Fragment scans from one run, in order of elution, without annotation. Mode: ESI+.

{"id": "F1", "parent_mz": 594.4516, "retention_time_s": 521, "m_z": [592.471, 591.963, 591.892, 591.465, 591.386, 590.890, 583.455, 582.948, 569.432, 568.938, 298.739, 173.153, 117.089, 115.112], "relInt": [41, 100, 17, 77, 18, 20, 14, 13, 8, 6, 6, 13, 6, 6]}

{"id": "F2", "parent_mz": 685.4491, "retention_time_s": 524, "m_z": [665.461, 530.052, 440.208, 384.140, 365.131, 329.214, 283.262, 252.048, 231.198, 173.152, 165.128, 123.054, 118.108, 117.092], "relInt": [100, 67, 67, 83, 87, 77, 73, 73, 73, 63, 83, 83, 83, 83]}

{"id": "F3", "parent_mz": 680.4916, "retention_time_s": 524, "m_z": [677.525, 665.460, 664.451, 663.452, 496.267, 495.264, 440.211, 439.204, 384.145, 383.139, 328.080, 327.079, 251.048, 185.056], "relInt": [8, 10, 49, 100, 18, 28, 15, 57, 11, 29, 9, 37, 11, 8]}

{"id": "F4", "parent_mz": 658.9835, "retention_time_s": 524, "m_z": [656.993, 656.497, 651.472, 650.958, 649.489, 648.982, 647.979, 607.388, 582.900, 551.330, 495.263, 339.294, 157.118, 115.079], "relInt": [69, 100, 10, 9, 12, 15, 17, 11, 12, 10, 23, 9, 11, 9]}

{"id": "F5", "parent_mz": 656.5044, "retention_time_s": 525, "m_z": [654.971, 654.471, 653.530, 650.964, 650.469, 648.483, 647.980, 620.529, 337.274, 293.209, 290.729, 245.225, 233.170, 157.122], "relInt": [90, 60, 42, 81, 65, 100, 79, 45, 58, 42, 44, 42, 50, 47]}

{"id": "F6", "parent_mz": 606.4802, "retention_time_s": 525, "m_z": [600.944, 600.440, 599.465, 598.956, 598.455, 597.952, 430.276, 328.266, 301.208, 269.723, 233.176, 231.196, 173.153, 117.091], "relInt": [14, 19, 20, 27, 48, 100, 18, 14, 16, 19, 14, 17, 53, 24]}

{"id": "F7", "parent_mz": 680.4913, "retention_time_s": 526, "m_z": [665.463, 664.456, 663.455, 607.385, 495.265, 440.206, 439.201, 385.146, 384.148, 383.139, 363.167, 328.083, 327.078, 251.045], "relInt": [14, 39, 100, 12, 16, 12, 26, 7, 9, 38, 8, 8, 29, 7]}

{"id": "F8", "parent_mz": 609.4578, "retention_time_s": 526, "m_z": [607.474, 606.971, 606.466, 600.437, 599.458, 598.952, 598.458, 597.956, 347.279, 233.173, 214.158, 173.154, 117.092, 115.110], "relInt": [75, 100, 95, 15, 12, 10, 29, 20, 10, 17, 13, 15, 14, 20]}

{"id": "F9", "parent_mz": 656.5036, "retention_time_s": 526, "m_z": [656.495, 654.459, 653.953, 648.482, 647.975, 547.357, 488.312, 338.279, 295.197, 292.212, 231.200, 157.123, 117.091, 97.062], "relInt": [100, 8, 20, 12, 12, 8, 8, 7, 7, 7, 7, 17, 8, 7]}

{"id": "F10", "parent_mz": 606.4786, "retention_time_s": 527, "m_z": [600.433, 598.959, 598.458, 597.955, 299.242, 298.741, 270.223, 269.720, 233.174, 231.197, 175.134, 173.153, 117.090, 115.111], "relInt": [25, 27, 80, 100, 12, 18, 12, 35, 26, 13, 14, 46, 18, 18]}

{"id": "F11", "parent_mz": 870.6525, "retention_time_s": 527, "m_z": [868.659, 868.157, 867.813, 867.658, 787.069, 786.556, 786.055, 785.548, 233.172, 231.195, 173.153, 118.093, 117.090, 115.112], "relInt": [81, 98, 5, 100, 7, 10, 22, 23, 7, 12, 23, 11, 18, 28]}

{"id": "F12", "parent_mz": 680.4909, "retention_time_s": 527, "m_z": [665.462, 664.455, 663.454, 607.393, 496.270, 495.265, 440.203, 439.204, 384.144, 383.140, 328.077, 327.078, 251.046, 233.157], "relInt": [11, 46, 100, 13, 10, 14, 16, 61, 12, 32, 9, 19, 18, 9]}

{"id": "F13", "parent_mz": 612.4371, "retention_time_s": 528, "m_z": [610.453, 609.951, 609.448, 608.945, 601.432, 600.930, 600.432, 243.174, 233.173, 231.194, 214.155, 173.153, 117.091, 115.111], "relInt": [22, 48, 100, 87, 7, 18, 7, 9, 6, 8, 11, 20, 6, 7]}

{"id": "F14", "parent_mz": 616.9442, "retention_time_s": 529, "m_z": [614.461, 613.931, 613.424, 612.927, 612.483, 611.960, 608.920, 608.419, 289.239, 280.185, 243.174, 173.153, 117.088, 115.111], "relInt": [48, 39, 59, 65, 100, 39, 39, 42, 32, 100, 32, 40, 47, 47]}

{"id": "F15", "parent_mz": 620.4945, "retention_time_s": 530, "m_z": [618.432, 617.934, 617.803, 617.433, 616.932, 612.972, 612.471, 608.930, 608.421, 289.232, 231.191, 173.153, 117.091, 115.111], "relInt": [47, 86, 16, 89, 100, 22, 25, 22, 21, 14, 30, 22, 22, 27]}

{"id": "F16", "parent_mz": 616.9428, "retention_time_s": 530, "m_z": [614.420, 613.936, 613.427, 612.931, 612.465, 611.974, 609.921, 609.418, 608.918, 608.418, 347.278, 312.753, 309.099, 173.151], "relInt": [28, 32, 100, 27, 32, 53, 29, 94, 46, 91, 36, 35, 27, 97]}

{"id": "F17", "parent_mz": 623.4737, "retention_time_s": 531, "m_z": [621.487, 620.986, 620.909, 620.482, 620.418, 619.910, 612.476, 611.964, 597.960, 289.241, 231.197, 175.134, 173.155, 117.090], "relInt": [41, 72, 8, 100, 18, 8, 8, 14, 9, 7, 9, 7, 10, 5]}

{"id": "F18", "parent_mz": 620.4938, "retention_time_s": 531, "m_z": [618.926, 618.434, 617.932, 617.432, 616.932, 612.468, 611.969, 609.422, 608.921, 608.421, 233.174, 231.194, 173.154, 115.110], "relInt": [22, 49, 85, 100, 89, 24, 39, 25, 27, 23, 30, 20, 47, 24]}

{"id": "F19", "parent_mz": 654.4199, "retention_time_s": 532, "m_z": [654.415, 639.553, 628.400, 622.554, 621.545, 612.925, 612.418, 611.925, 611.423, 604.541, 603.532, 340.288, 339.288, 117.091], "relInt": [22, 24, 16, 14, 22, 12, 11, 33, 67, 10, 49, 30, 100, 11]}

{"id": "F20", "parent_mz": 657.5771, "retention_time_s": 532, "m_z": [640.559, 639.550, 622.549, 621.545, 611.928, 605.543, 604.533, 603.533, 357.298, 341.298, 340.293, 339.289, 121.101, 95.084], "relInt": [5, 6, 11, 21, 6, 6, 22, 40, 17, 6, 25, 100, 9, 5]}

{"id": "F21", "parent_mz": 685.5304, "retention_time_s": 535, "m_z": [683.482, 683.393, 682.542, 677.553, 677.497, 677.002, 612.433, 611.924, 611.426, 453.027, 443.306, 295.180, 215.166, 157.121], "relInt": [72, 41, 38, 42, 76, 49, 51, 91, 100, 31, 33, 38, 42, 44]}

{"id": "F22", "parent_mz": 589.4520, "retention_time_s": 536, "m_z": [465.341, 407.300, 350.259, 349.257, 291.217, 234.176, 233.174, 231.194, 175.133, 174.154, 173.154, 117.090, 115.112, 115.076], "relInt": [15, 14, 10, 14, 28, 9, 42, 56, 36, 14, 100, 25, 44, 8]}

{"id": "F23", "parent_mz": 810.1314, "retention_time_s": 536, "m_z": [807.532, 786.052, 612.439, 611.918, 611.424, 272.209, 233.173, 217.175, 174.157, 173.153, 159.138, 159.116, 117.090, 115.113], "relInt": [55, 66, 70, 81, 96, 53, 70, 53, 66, 100, 51, 70, 53, 62]}

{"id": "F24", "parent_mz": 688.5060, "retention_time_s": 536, "m_z": [686.520, 686.017, 685.608, 685.512, 677.009, 625.416, 611.923, 611.420, 521.836, 347.138, 173.153, 157.121, 115.112, 97.066], "relInt": [44, 77, 8, 100, 13, 8, 20, 19, 7, 8, 10, 19, 8, 7]}

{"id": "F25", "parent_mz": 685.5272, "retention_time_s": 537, "m_z": [683.907, 683.486, 682.966, 677.505, 677.010, 611.936, 611.424, 568.957, 333.212, 290.730, 262.937, 175.129, 157.124, 115.077], "relInt": [73, 75, 100, 44, 87, 85, 85, 44, 44, 44, 45, 45, 73, 93]}

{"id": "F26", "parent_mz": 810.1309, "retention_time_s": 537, "m_z": [801.594, 801.108, 611.928, 611.421, 366.283, 313.198, 291.216, 233.173, 231.193, 175.133, 174.155, 173.153, 117.090, 115.111], "relInt": [54, 42, 41, 57, 32, 46, 52, 63, 84, 63, 38, 88, 72, 100]}

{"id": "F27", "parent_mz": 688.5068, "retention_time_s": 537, "m_z": [686.517, 686.016, 685.518, 677.889, 677.500, 676.990, 611.931, 611.421, 377.794, 275.205, 269.714, 233.169, 158.127, 157.122], "relInt": [40, 59, 100, 10, 12, 12, 11, 11, 8, 9, 8, 9, 7, 9]}

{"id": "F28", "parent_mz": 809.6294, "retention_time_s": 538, "m_z": [801.595, 603.413, 423.341, 302.206, 299.729, 233.179, 232.199, 231.196, 176.139, 173.154, 118.093, 117.090, 115.111, 108.086], "relInt": [28, 22, 24, 20, 26, 22, 20, 80, 24, 100, 29, 50, 92, 22]}

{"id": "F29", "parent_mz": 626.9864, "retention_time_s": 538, "m_z": [625.464, 625.125, 624.795, 619.779, 481.382, 298.743, 272.193, 241.203, 231.196, 214.157, 185.133, 173.153, 117.091, 115.112], "relInt": [57, 100, 58, 32, 30, 46, 38, 50, 53, 34, 28, 68, 34, 38]}

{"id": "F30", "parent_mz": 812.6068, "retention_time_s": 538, "m_z": [810.619, 810.117, 809.615, 369.264, 347.279, 234.177, 233.174, 231.191, 175.133, 173.152, 159.133, 118.099, 117.091, 115.075], "relInt": [92, 100, 95, 5, 6, 7, 8, 5, 8, 26, 6, 8, 14, 5]}

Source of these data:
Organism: Homo sapiens
Acquired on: maXis
Study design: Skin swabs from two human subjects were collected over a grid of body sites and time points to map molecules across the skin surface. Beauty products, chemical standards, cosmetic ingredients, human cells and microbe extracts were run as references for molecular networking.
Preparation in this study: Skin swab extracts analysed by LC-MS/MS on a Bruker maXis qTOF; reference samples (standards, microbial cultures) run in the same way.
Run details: material: skin swab
Study: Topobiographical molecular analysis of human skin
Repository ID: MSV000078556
